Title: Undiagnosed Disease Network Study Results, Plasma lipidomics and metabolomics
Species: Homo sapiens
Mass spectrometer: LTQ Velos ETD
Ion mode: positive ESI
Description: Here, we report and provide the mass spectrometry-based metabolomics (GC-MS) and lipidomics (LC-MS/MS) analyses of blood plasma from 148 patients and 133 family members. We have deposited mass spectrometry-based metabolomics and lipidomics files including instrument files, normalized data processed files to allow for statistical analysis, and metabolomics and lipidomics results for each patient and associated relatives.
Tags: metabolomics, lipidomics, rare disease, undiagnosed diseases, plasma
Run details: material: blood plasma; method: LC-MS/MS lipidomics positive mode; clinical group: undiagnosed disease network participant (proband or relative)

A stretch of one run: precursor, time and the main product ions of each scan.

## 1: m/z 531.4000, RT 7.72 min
peak 124.9695 I=1 / peak 183.9883 I=38
peak 185.0037 I=13 / peak 185.9930 I=7
peak 511.3879 I=5 / peak 512.3380 I=74
peak 513.3367 I=100

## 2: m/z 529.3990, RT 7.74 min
peak 104.1069 I=38 / peak 105.1102 I=6
peak 124.9999 I=2 / peak 184.0735 I=100
peak 185.0771 I=15 / peak 258.1105 I=2
peak 347.3373 I=2 / peak 511.3889 I=7
peak 512.3928 I=8 / peak 529.3996 I=7

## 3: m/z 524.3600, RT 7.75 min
peak 183.9723 I=34 / peak 184.9778 I=13
peak 185.9679 I=6 / peak 504.3289 I=4
peak 505.2520 I=73 / peak 506.2603 I=100

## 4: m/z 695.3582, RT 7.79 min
peak 236.9379 I=40 / peak 523.3502 I=49
peak 542.8513 I=50 / peak 592.3098 I=36
peak 636.7146 I=45 / peak 637.5411 I=61
peak 638.3647 I=45 / peak 643.5572 I=94
peak 677.4937 I=47 / peak 686.6743 I=100

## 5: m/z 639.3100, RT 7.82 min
peak 337.0247 I=3 / peak 338.0276 I=3
peak 393.0861 I=5 / peak 394.0897 I=7
peak 395.0923 I=7 / peak 526.1838 I=13
peak 527.1868 I=28 / peak 582.2462 I=22
peak 583.2495 I=100 / peak 639.3119 I=17

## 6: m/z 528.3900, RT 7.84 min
peak 104.1069 I=52 / peak 184.0735 I=100
peak 258.1106 I=3 / peak 345.3275 I=3
peak 451.3085 I=1 / peak 469.2926 I=1
peak 510.3830 I=15 / peak 528.3940 I=53

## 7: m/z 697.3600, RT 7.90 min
peak 104.8965 I=7 / peak 135.8373 I=7
peak 184.0728 I=15 / peak 319.2489 I=7
peak 581.2230 I=7 / peak 581.6241 I=7
peak 603.4393 I=7 / peak 635.7778 I=7
peak 659.2863 I=100 / peak 660.2865 I=10

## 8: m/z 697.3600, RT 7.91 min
peak 594.0818 I=6 / peak 637.2852 I=100
peak 638.3640 I=18 / peak 639.4976 I=7
peak 659.2551 I=45 / peak 660.2045 I=19
peak 679.5078 I=20 / peak 688.1218 I=13
peak 688.7974 I=9 / peak 697.3661 I=25

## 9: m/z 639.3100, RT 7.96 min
peak 338.0268 I=3 / peak 393.0852 I=5
peak 394.0901 I=8 / peak 395.0920 I=6
peak 471.1224 I=3 / peak 526.1844 I=14
peak 527.1874 I=29 / peak 582.2467 I=20
peak 583.2499 I=100 / peak 639.3124 I=16

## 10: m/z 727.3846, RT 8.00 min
peak 313.1206 I=7 / peak 369.1823 I=37
peak 469.1084 I=2 / peak 525.1467 I=3
peak 557.2067 I=17 / peak 613.2695 I=74
peak 614.2724 I=11 / peak 669.3320 I=100
peak 670.3385 I=16 / peak 727.3845 I=4

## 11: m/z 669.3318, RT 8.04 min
peak 181.0267 I=22 / peak 283.1106 I=14
peak 313.1211 I=33 / peak 369.1835 I=100
peak 370.1872 I=17 / peak 557.2087 I=51
peak 558.2112 I=12 / peak 613.2715 I=84
peak 614.2747 I=25 / peak 669.3339 I=39

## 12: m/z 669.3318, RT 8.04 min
peak 313.2436 I=1 / peak 369.2759 I=16
peak 370.2576 I=2 / peak 557.2498 I=19
peak 558.2687 I=2 / peak 612.8339 I=13
peak 613.5004 I=100
